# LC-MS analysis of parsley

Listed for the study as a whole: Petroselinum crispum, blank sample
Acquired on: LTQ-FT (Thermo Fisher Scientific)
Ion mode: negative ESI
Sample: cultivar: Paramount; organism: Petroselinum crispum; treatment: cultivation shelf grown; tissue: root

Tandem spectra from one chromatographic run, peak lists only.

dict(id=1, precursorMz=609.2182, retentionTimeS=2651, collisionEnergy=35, mz_array=np.array([223.0463, 269.3117, 271.2195, 315.1199, 332.9813, 383.1426, 401.2062, 413.2350, 414.3248, 417.1479, 427.1251, 445.2509, 465.1388, 493.2545, 521.2370, 537.2525, 549.9769, 563.2508, 565.3150, 575.2388, 590.5935, 591.2559]), intensity_array=np.array([17, 9, 13, 11, 17, 21, 44, 19, 13, 26, 68, 100, 15, 30, 15, 41, 20, 11, 58, 16, 15, 56]))

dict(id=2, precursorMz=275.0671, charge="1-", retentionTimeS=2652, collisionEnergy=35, mz_array=np.array([203.0576, 231.0787]), intensity_array=np.array([100, 10]))

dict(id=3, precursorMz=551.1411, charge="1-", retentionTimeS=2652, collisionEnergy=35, mz_array=np.array([203.1614, 275.0151, 373.3054, 374.3179, 375.4132, 505.4502, 507.2789, 507.9843, 532.6622, 533.4026]), intensity_array=np.array([31, 100, 27, 6, 4, 49, 3, 2, 6, 3]))

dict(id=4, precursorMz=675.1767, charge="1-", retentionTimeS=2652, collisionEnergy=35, mz_array=np.array([275.9326, 311.0684, 343.9415, 345.1651, 346.3395, 364.2206, 383.1581, 384.3034, 426.1198, 464.1533, 467.2491, 507.3224, 508.2277, 547.3433, 569.9648, 586.4811, 587.7512, 593.3543, 614.2075, 631.4229, 632.2598, 657.6993]), intensity_array=np.array([13, 14, 26, 18, 17, 18, 65, 100, 16, 12, 16, 14, 15, 14, 18, 12, 15, 16, 18, 17, 65, 49]))

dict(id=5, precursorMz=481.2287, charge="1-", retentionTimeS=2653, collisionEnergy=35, mz_array=np.array([187.0875, 331.2299, 349.2456, 391.3224, 463.3845]), intensity_array=np.array([4, 10, 100, 2, 10]))

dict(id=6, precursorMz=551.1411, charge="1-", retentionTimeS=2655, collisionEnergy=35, mz_array=np.array([203.1503, 204.0461, 207.0283, 257.0936, 275.1486, 337.1887, 344.3005, 359.1647, 373.2162, 374.1724, 375.3671, 381.3480, 462.1331, 464.2660, 472.3904, 490.5206, 491.3893, 505.4180, 506.5250, 509.1691, 521.0729, 533.2454]), intensity_array=np.array([7, 7, 5, 21, 42, 5, 8, 9, 28, 10, 21, 5, 12, 7, 7, 5, 9, 100, 14, 9, 17, 8]))

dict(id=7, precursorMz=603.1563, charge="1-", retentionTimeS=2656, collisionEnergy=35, mz_array=np.array([249.2297, 271.9864, 315.0782, 379.3805, 399.1171, 401.2042, 402.1466, 403.1360, 417.2023, 427.4191, 429.0529, 447.3417, 531.1551, 557.2733, 558.3638, 559.2228, 572.5038, 584.4258, 585.2057]), intensity_array=np.array([2, 3, 5, 3, 27, 5, 3, 5, 20, 6, 10, 10, 5, 3, 7, 100, 4, 2, 14]))

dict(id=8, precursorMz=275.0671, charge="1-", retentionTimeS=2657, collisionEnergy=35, mz_array=np.array([203.0733, 204.0419, 231.0421, 232.1403]), intensity_array=np.array([38, 100, 3, 11]))

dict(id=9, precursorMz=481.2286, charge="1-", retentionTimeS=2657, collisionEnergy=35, mz_array=np.array([187.1711, 331.3130, 349.2171, 350.3846, 391.3120, 463.3158]), intensity_array=np.array([4, 9, 100, 3, 2, 12]))

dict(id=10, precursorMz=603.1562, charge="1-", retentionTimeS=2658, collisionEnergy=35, mz_array=np.array([315.1251, 399.2941, 403.2072, 417.3065, 427.2137, 429.2602, 447.3693, 470.9042, 557.1382, 559.2076, 567.1390, 583.3793, 584.0549, 585.3276]), intensity_array=np.array([4, 5, 3, 11, 3, 12, 9, 2, 4, 100, 2, 2, 4, 5]))

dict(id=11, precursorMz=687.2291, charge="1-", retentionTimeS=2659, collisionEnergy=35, mz_array=np.array([311.1620, 535.3647, 543.3734, 585.3251, 625.3264, 639.2451, 657.3444, 669.2703]), intensity_array=np.array([5, 6, 56, 10, 2, 4, 8, 100]))

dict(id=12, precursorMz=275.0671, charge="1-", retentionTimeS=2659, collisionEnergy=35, mz_array=np.array([203.1027, 204.0502, 231.0837, 232.1437]), intensity_array=np.array([48, 100, 3, 11]))
